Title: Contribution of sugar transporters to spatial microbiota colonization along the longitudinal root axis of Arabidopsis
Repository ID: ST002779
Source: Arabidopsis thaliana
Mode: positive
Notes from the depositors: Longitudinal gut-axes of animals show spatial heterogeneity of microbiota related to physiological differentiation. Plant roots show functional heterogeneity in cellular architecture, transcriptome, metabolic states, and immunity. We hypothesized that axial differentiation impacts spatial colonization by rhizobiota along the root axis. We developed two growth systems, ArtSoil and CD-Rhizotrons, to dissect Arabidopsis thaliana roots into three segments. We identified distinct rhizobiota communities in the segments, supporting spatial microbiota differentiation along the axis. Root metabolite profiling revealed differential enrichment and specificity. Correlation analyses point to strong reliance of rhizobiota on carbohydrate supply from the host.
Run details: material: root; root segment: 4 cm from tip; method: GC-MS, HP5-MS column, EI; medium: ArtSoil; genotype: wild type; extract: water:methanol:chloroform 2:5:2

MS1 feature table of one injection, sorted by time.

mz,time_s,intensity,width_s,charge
192.992,1283,2.7e3,3,-
343.025,1287,2.7e3,5,-
156.003,1287,2.4e3,20,-
192.990,1287,3.0e3,4,-
91.052,1290,6.2e3,2,-
105.031,1290,4.9e3,2,-
189.071,1290,9.1e3,2,1
357.126,1290,8.7e3,2,1
137.056,1290,8.0e3,2,-
103.054,1290,5.9e3,2,1
361.159,1290,5.6e3,3,-
117.034,1290,5.0e3,2,-
139.072,1290,4.3e3,2,-
159.047,1290,3.2e3,1,-
89.039,1290,3.1e3,2,1
331.147,1290,2.9e3,3,-
220.094,1290,2.9e3,2,-
218.105,1290,1.2e4,2,-
239.086,1290,1.1e4,2,1
133.013,1290,7.4e3,12,-
129.034,1290,7.3e3,2,-
319.148,1290,6.1e3,2,1
169.064,1290,4.8e3,2,-
133.043,1290,4.4e3,2,-
257.109,1290,4.0e3,2,-
157.063,1290,2.7e3,2,-
203.086,1290,2.6e3,2,-
362.161,1290,2.3e3,3,-
129.068,1291,1.2e4,2,-
219.101,1291,4.3e3,2,-
143.050,1291,3.3e3,3,-
271.105,1291,3.0e3,2,1
176.982,1291,2.9e3,29,-
305.134,1291,7.3e3,2,-
318.142,1291,5.5e3,2,-
230.108,1291,3.2e3,2,-
343.149,1291,3.0e3,2,-
233.097,1291,2.8e3,2,-
433.197,1291,9.0e3,2,1
289.121,1291,5.2e3,2,1
569.249,1291,3.1e3,2,1
594.250,1291,3.0e3,2,1
306.137,1291,2.7e3,2,-
683.297,1291,2.5e3,2,-
593.250,1291,4.8e3,2,-
327.024,1291,6.3e3,4,-
192.989,1292,3.0e3,3,-
328.025,1293,2.3e3,6,-
343.026,1295,2.5e3,3,-
329.026,1296,2.2e3,16,-
217.090,1296,8.5e3,4,-
127.021,1298,2.5e3,38,-
255.012,1298,2.7e3,14,-
192.992,1299,3.1e3,7,-
255.014,1299,2.6e3,5,-
218.096,1301,2.4e3,6,-
328.027,1301,2.6e3,4,-
191.085,1301,2.4e3,10,-
217.087,1301,8.7e3,9,-
327.019,1303,6.6e3,10,-
343.024,1303,3.2e3,7,-
221.080,1304,9.2e3,4,-
197.073,1304,2.3e3,15,-
222.079,1304,2.2e3,4,-
295.095,1304,2.9e3,3,-
369.112,1304,2.5e3,2,1
327.016,1304,6.4e3,2,1
255.010,1308,2.5e3,5,-
133.014,1308,5.3e3,9,-
156.002,1308,2.4e3,11,-
207.155,1308,2.3e3,3,-
329.025,1310,2.3e3,4,1
169.063,1310,1.7e4,2,1
450.199,1310,1.7e4,2,1
243.116,1310,1.4e4,2,1
309.125,1310,5.9e3,1,-
117.034,1310,5.5e3,2,1
331.144,1310,5.0e3,2,1
232.088,1310,4.4e3,2,-
333.159,1310,2.6e3,2,1
271.110,1311,1.4e4,2,1
129.067,1311,1.1e4,2,-
129.033,1311,8.2e3,2,-
133.010,1311,7.7e3,4,-
103.053,1311,7.0e3,2,-
131.033,1311,6.7e3,50,-
319.148,1311,4.9e3,2,-
293.128,1311,3.8e3,2,-
236.115,1311,3.6e3,2,-
245.104,1311,3.2e3,1,-
235.107,1311,3.1e3,2,-
294.110,1311,3.0e3,2,-
157.064,1311,2.8e3,2,-
229.101,1311,2.7e3,2,-
192.084,1311,2.4e3,2,-
206.089,1311,2.4e3,1,-
234.099,1311,3.3e3,2,-
143.049,1311,2.4e3,5,-
203.081,1311,2.2e3,2,-
192.990,1311,3.7e3,11,-
